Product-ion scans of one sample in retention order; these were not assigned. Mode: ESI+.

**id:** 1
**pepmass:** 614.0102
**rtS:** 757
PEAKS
mass=89.057, height=1
mass=175.096, height=1
mass=221.139, height=1
mass=452.263, height=1
mass=501.904, height=1
mass=582.159, height=1
mass=594.023, height=5
mass=594.365, height=3
mass=603.011, height=1
mass=606.997, height=1
mass=608.367, height=1
mass=608.470, height=1
mass=609.019, height=1
mass=614.009, height=100

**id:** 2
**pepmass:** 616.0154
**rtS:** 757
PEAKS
mass=177.113, height=1
mass=280.156, height=1
mass=287.151, height=1
mass=317.167, height=1
mass=578.611, height=1
mass=582.483, height=2
mass=594.328, height=1
mass=600.341, height=1
mass=601.354, height=1
mass=608.663, height=1
mass=612.152, height=1
mass=612.982, height=1
mass=616.017, height=100

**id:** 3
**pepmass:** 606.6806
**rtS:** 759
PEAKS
mass=133.086, height=4
mass=177.110, height=2
mass=219.112, height=1
mass=276.154, height=2
mass=309.187, height=1
mass=395.221, height=1
mass=548.616, height=2
mass=579.212, height=1
mass=587.014, height=2
mass=587.353, height=2
mass=599.870, height=2
mass=601.360, height=4
mass=604.510, height=1
mass=606.680, height=100

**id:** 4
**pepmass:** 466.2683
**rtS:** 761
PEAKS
mass=102.067, height=1
mass=133.082, height=1
mass=177.111, height=1
mass=199.126, height=1
mass=219.113, height=3
mass=222.139, height=1
mass=243.154, height=1
mass=263.142, height=2
mass=277.812, height=1
mass=287.681, height=2
mass=292.824, height=2
mass=321.843, height=1
mass=323.867, height=1
mass=354.215, height=1
mass=359.190, height=1
mass=366.913, height=1
mass=371.232, height=2
mass=444.528, height=2
mass=447.233, height=2
mass=451.270, height=1
mass=454.986, height=1
mass=455.310, height=2
mass=462.280, height=5
mass=462.527, height=9
mass=464.122, height=2
mass=466.268, height=100

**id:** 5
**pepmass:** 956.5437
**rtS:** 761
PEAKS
mass=955.352, height=1
mass=955.452, height=1
mass=955.668, height=1
mass=955.928, height=1
mass=956.056, height=3
mass=956.549, height=100

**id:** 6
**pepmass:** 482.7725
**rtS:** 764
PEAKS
mass=73.027, height=1
mass=221.141, height=3
mass=254.146, height=1
mass=258.134, height=2
mass=269.137, height=1
mass=276.157, height=2
mass=277.814, height=2
mass=298.163, height=1
mass=315.837, height=1
mass=321.845, height=1
mass=353.198, height=1
mass=368.204, height=1
mass=444.365, height=1
mass=457.530, height=1
mass=467.791, height=4
mass=468.032, height=1
mass=468.292, height=1
mass=468.511, height=1
mass=469.759, height=2
mass=471.234, height=2
mass=471.765, height=2
mass=476.307, height=1
mass=477.511, height=1
mass=477.748, height=2
mass=478.023, height=3
mass=478.788, height=6
mass=479.050, height=3
mass=482.773, height=100

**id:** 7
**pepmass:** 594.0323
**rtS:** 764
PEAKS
mass=87.043, height=1
mass=125.004, height=1
mass=133.091, height=1
mass=146.095, height=2
mass=177.114, height=2
mass=199.127, height=4
mass=212.130, height=1
mass=221.137, height=1
mass=243.154, height=3
mass=265.167, height=1
mass=287.179, height=2
mass=309.164, height=1
mass=345.872, height=1
mass=353.220, height=1
mass=375.235, height=1
mass=441.276, height=1
mass=442.271, height=1
mass=456.271, height=1
mass=463.283, height=1
mass=485.291, height=1
mass=516.819, height=1
mass=529.313, height=1
mass=547.341, height=1
mass=551.332, height=1
mass=573.694, height=1
mass=590.980, height=1
mass=594.034, height=100

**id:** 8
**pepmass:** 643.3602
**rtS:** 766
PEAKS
mass=221.144, height=1
mass=254.134, height=1
mass=298.169, height=1
mass=419.257, height=1
mass=510.992, height=1
mass=564.696, height=1
mass=577.033, height=1
mass=608.704, height=1
mass=623.356, height=2
mass=623.704, height=1
mass=624.375, height=1
mass=625.001, height=1
mass=627.731, height=1
mass=629.212, height=1
mass=638.372, height=1
mass=640.443, height=4
mass=643.361, height=100

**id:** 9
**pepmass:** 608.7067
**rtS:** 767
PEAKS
mass=89.060, height=3
mass=133.086, height=3
mass=155.097, height=1
mass=176.096, height=1
mass=177.115, height=3
mass=205.138, height=1
mass=221.140, height=3
mass=243.155, height=3
mass=265.159, height=1
mass=294.854, height=2
mass=309.193, height=1
mass=375.236, height=2
mass=508.423, height=1
mass=530.073, height=1
mass=573.342, height=1
mass=608.708, height=100

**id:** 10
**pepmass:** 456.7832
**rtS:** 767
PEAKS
mass=73.066, height=2
mass=80.056, height=2
mass=115.077, height=1
mass=131.067, height=1
mass=133.086, height=3
mass=177.112, height=1
mass=199.120, height=3
mass=221.140, height=12
mass=236.146, height=2
mass=243.152, height=6
mass=265.164, height=8
mass=265.828, height=2
mass=279.840, height=2
mass=294.860, height=2
mass=309.193, height=7
mass=323.858, height=1
mass=324.196, height=3
mass=338.869, height=1
mass=397.245, height=2
mass=426.779, height=2
mass=433.384, height=1
mass=441.275, height=1
mass=452.749, height=1
mass=456.782, height=100

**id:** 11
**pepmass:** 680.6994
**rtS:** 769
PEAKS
mass=51.075, height=2
mass=91.053, height=1
mass=105.072, height=1
mass=253.160, height=1
mass=496.495, height=2
mass=594.427, height=3
mass=637.624, height=3
mass=637.718, height=1
mass=647.531, height=1
mass=660.049, height=6
mass=660.393, height=3
mass=660.724, height=3
mass=661.039, height=3
mass=663.352, height=2
mass=664.002, height=1
mass=664.699, height=1
mass=665.360, height=15
mass=665.694, height=11
mass=666.024, height=2
mass=666.358, height=2
mass=666.876, height=4
mass=667.828, height=3
mass=674.715, height=3
mass=676.174, height=4
mass=677.286, height=2
mass=678.073, height=1
mass=678.151, height=1
mass=680.700, height=100

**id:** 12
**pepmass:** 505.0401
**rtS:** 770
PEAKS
mass=87.042, height=1
mass=277.818, height=3
mass=309.183, height=2
mass=321.835, height=1
mass=343.845, height=1
mass=344.213, height=2
mass=357.698, height=1
mass=461.256, height=1
mass=462.883, height=1
mass=466.481, height=1
mass=489.802, height=4
mass=490.000, height=1
mass=490.044, height=2
mass=490.278, height=2
mass=490.386, height=1
mass=499.538, height=1
mass=499.804, height=1
mass=500.045, height=1
mass=500.795, height=2
mass=501.039, height=1
mass=501.284, height=1
mass=505.040, height=100

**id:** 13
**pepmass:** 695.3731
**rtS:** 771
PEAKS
mass=83.049, height=1
mass=234.076, height=1
mass=641.521, height=2
mass=644.895, height=2
mass=655.562, height=3
mass=657.435, height=2
mass=663.361, height=2
mass=665.280, height=3
mass=665.354, height=1
mass=673.722, height=3
mass=680.038, height=9
mass=680.374, height=10
mass=680.700, height=4
mass=681.043, height=1
mass=683.404, height=1
mass=685.583, height=1
mass=686.273, height=3
mass=687.140, height=3
mass=689.622, height=1
mass=691.059, height=3
mass=691.296, height=3
mass=691.510, height=6
mass=691.989, height=3
mass=692.604, height=3
mass=692.879, height=3
mass=693.269, height=3
mass=693.468, height=2
mass=695.375, height=100

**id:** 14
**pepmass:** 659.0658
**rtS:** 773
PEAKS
mass=69.067, height=1
mass=73.065, height=4
mass=89.058, height=6
mass=133.087, height=4
mass=146.090, height=2
mass=177.111, height=2
mass=190.123, height=2
mass=221.140, height=2
mass=244.162, height=1
mass=363.236, height=3
mass=398.235, height=1
mass=439.236, height=2
mass=460.245, height=3
mass=517.358, height=1
mass=565.640, height=2
mass=567.311, height=1
mass=603.871, height=1
mass=623.691, height=4
mass=629.625, height=4
mass=638.369, height=1
mass=638.705, height=1
mass=644.476, height=2
mass=649.747, height=1
mass=651.884, height=2
mass=652.175, height=2
mass=653.040, height=2
mass=653.383, height=2
mass=659.064, height=100

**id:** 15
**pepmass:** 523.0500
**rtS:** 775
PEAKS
mass=131.071, height=1
mass=133.083, height=1
mass=134.086, height=1
mass=158.192, height=1
mass=166.088, height=1
mass=175.053, height=1
mass=188.108, height=1
mass=232.132, height=1
mass=287.166, height=2
mass=331.173, height=1
mass=404.908, height=1
mass=441.253, height=1
mass=474.177, height=1
mass=511.000, height=2
mass=512.029, height=2
mass=514.528, height=1
mass=515.532, height=2
mass=517.789, height=2
mass=518.052, height=1
mass=518.303, height=1
mass=518.545, height=1
mass=521.220, height=1
mass=523.053, height=100

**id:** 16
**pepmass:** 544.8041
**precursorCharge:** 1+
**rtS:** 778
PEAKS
mass=67.015, height=2
mass=80.056, height=2
mass=89.059, height=5
mass=111.042, height=1
mass=133.086, height=10
mass=134.090, height=3
mass=143.055, height=2
mass=144.074, height=3
mass=166.086, height=3
mass=168.109, height=2
mass=177.084, height=3
mass=177.113, height=4
mass=195.062, height=2
mass=221.138, height=3
mass=232.214, height=2
mass=243.120, height=2
mass=254.135, height=2
mass=255.794, height=3
mass=276.146, height=3
mass=377.973, height=2
mass=410.214, height=2
mass=485.266, height=1
mass=500.768, height=2
mass=529.797, height=2
mass=532.286, height=2
mass=534.305, height=2
mass=535.041, height=2
mass=544.805, height=100

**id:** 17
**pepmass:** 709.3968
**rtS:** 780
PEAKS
mass=79.055, height=3
mass=105.069, height=3
mass=133.088, height=1
mass=190.098, height=4
mass=221.117, height=3
mass=322.191, height=2
mass=610.222, height=1
mass=615.704, height=2
mass=623.555, height=2
mass=654.318, height=4
mass=687.713, height=2
mass=689.745, height=2
mass=690.141, height=2
mass=691.017, height=3
mass=693.854, height=4
mass=694.709, height=8
mass=695.040, height=2
mass=698.309, height=4
mass=702.238, height=3
mass=704.699, height=4
mass=705.229, height=4
mass=705.288, height=1
mass=705.786, height=4
mass=706.033, height=4
mass=706.649, height=4
mass=706.725, height=4
mass=707.011, height=4
mass=709.396, height=100

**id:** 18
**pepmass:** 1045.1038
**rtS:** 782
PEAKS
mass=958.951, height=2
mass=1043.056, height=2
mass=1045.104, height=100

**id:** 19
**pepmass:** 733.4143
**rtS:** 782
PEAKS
mass=440.246, height=1
mass=555.500, height=1
mass=723.853, height=2
mass=725.552, height=2
mass=729.207, height=2
mass=733.420, height=100

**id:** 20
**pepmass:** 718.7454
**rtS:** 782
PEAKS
mass=320.178, height=1
mass=345.870, height=1
mass=450.760, height=1
mass=513.053, height=1
mass=652.841, height=1
mass=662.052, height=2
mass=708.371, height=1
mass=713.782, height=2
mass=716.755, height=1
mass=718.744, height=100

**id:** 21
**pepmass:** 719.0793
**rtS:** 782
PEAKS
mass=89.059, height=1
mass=177.111, height=1
mass=331.195, height=1
mass=594.995, height=1
mass=643.337, height=1
mass=719.079, height=100

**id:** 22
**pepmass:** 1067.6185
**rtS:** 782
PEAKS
mass=967.193, height=2
mass=1042.643, height=1
mass=1056.427, height=2
mass=1067.618, height=100

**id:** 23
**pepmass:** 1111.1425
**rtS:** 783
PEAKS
mass=951.976, height=1
mass=973.238, height=2
mass=1022.766, height=1
mass=1060.931, height=1
mass=1108.944, height=1
mass=1111.141, height=100

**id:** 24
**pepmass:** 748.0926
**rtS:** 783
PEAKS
mass=414.391, height=1
mass=684.789, height=1
mass=727.064, height=1
mass=733.595, height=1
mass=738.118, height=1
mass=742.703, height=2
mass=744.280, height=3
mass=745.180, height=1
mass=745.558, height=2
mass=745.924, height=1
mass=748.091, height=100

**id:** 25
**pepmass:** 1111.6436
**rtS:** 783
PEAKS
mass=652.938, height=1
mass=1108.884, height=1
mass=1110.058, height=2
mass=1111.644, height=100

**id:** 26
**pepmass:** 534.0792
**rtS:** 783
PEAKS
mass=87.042, height=1
mass=89.058, height=2
mass=90.063, height=2
mass=133.083, height=1
mass=134.090, height=1
mass=146.090, height=1
mass=168.106, height=2
mass=177.112, height=3
mass=178.116, height=1
mass=190.119, height=1
mass=199.127, height=2
mass=210.117, height=2
mass=221.137, height=2
mass=243.153, height=5
mass=265.165, height=4
mass=309.191, height=3
mass=323.870, height=1
mass=339.207, height=2
mass=353.221, height=3
mass=397.242, height=1
mass=408.250, height=2
mass=470.960, height=1
mass=500.829, height=1
mass=512.321, height=1
mass=527.531, height=1
mass=529.325, height=2
mass=534.077, height=100

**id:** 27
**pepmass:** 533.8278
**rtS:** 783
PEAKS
mass=133.088, height=2
mass=139.080, height=1
mass=155.070, height=1
mass=177.115, height=2
mass=188.106, height=1
mass=199.127, height=2
mass=221.138, height=3
mass=243.155, height=2
mass=265.161, height=2
mass=279.842, height=4
mass=287.179, height=1
mass=309.192, height=2
mass=323.852, height=2
mass=328.199, height=1
mass=331.204, height=1
mass=338.881, height=1
mass=367.891, height=2
mass=397.245, height=2
mass=398.244, height=1
mass=415.252, height=2
mass=419.264, height=1
mass=426.926, height=2
mass=471.283, height=2
mass=474.546, height=2
mass=485.996, height=1
mass=514.978, height=1
mass=529.323, height=1
mass=533.827, height=100

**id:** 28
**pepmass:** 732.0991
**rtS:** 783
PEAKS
mass=131.071, height=1
mass=210.117, height=1
mass=329.171, height=2
mass=366.231, height=1
mass=426.258, height=1
mass=651.450, height=1
mass=711.115, height=2
mass=711.521, height=2
mass=711.759, height=3
mass=716.985, height=2
mass=724.310, height=2
mass=724.725, height=1
mass=724.996, height=2
mass=726.098, height=1
mass=729.254, height=1
mass=729.570, height=1
mass=729.666, height=2
mass=732.100, height=100

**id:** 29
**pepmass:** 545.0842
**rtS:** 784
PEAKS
mass=89.060, height=3
mass=133.088, height=5
mass=144.078, height=2
mass=146.094, height=2
mass=177.111, height=4
mass=190.121, height=3
mass=191.123, height=1
mass=199.124, height=1
mass=221.137, height=5
mass=243.153, height=3
mass=265.164, height=3
mass=266.169, height=1
mass=309.197, height=3
mass=311.214, height=1
mass=331.207, height=1
mass=353.856, height=2
mass=368.232, height=3
mass=375.231, height=4
mass=485.962, height=1
mass=508.051, height=2
mass=522.816, height=2
mass=529.309, height=2
mass=545.084, height=100

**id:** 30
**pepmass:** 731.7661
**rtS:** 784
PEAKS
mass=89.058, height=1
mass=125.058, height=1
mass=133.087, height=2
mass=199.113, height=1
mass=309.187, height=1
mass=405.242, height=1
mass=506.320, height=1
mass=580.403, height=2
mass=678.386, height=1
mass=679.460, height=1
mass=682.737, height=1
mass=701.166, height=2
mass=720.932, height=2
mass=722.882, height=1
mass=723.302, height=2
mass=723.386, height=1
mass=724.771, height=2
mass=726.417, height=1
mass=726.766, height=2
mass=728.203, height=2
mass=728.323, height=1
mass=729.298, height=2
mass=730.069, height=2
mass=730.161, height=2
mass=730.209, height=3
mass=731.765, height=100

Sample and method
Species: Mus musculus
Mass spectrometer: 6545 Q-TOF LC/MS
Preparation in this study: BALF extracted with chloroform-methanol-water (1:3:1); LC-MS/MS on Agilent 6545 Q-TOF, Poroshell 120 SB-C18 column (2.1 x 100 mm, 2.7 um), positive electrospray.
Study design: Bronchoalveolar lavage fluid from mice with or without induced acute respiratory distress syndrome was analysed by untargeted metabolomics. ARDS mice were treated with engineered extracellular vesicles carrying IL-10 or IL-4, and compared with sham-treated and LPS-only mice and with healthy controls.
This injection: extract: chloroform-methanol-water (1:3:1); health: ARDS (acute respiratory distress syndrome); latitude and longitude as deposited: 40.00 N, 83.02 W; material: bronchoalveolar lavage fluid; treatment: LPS, no vesicle treatment
Project: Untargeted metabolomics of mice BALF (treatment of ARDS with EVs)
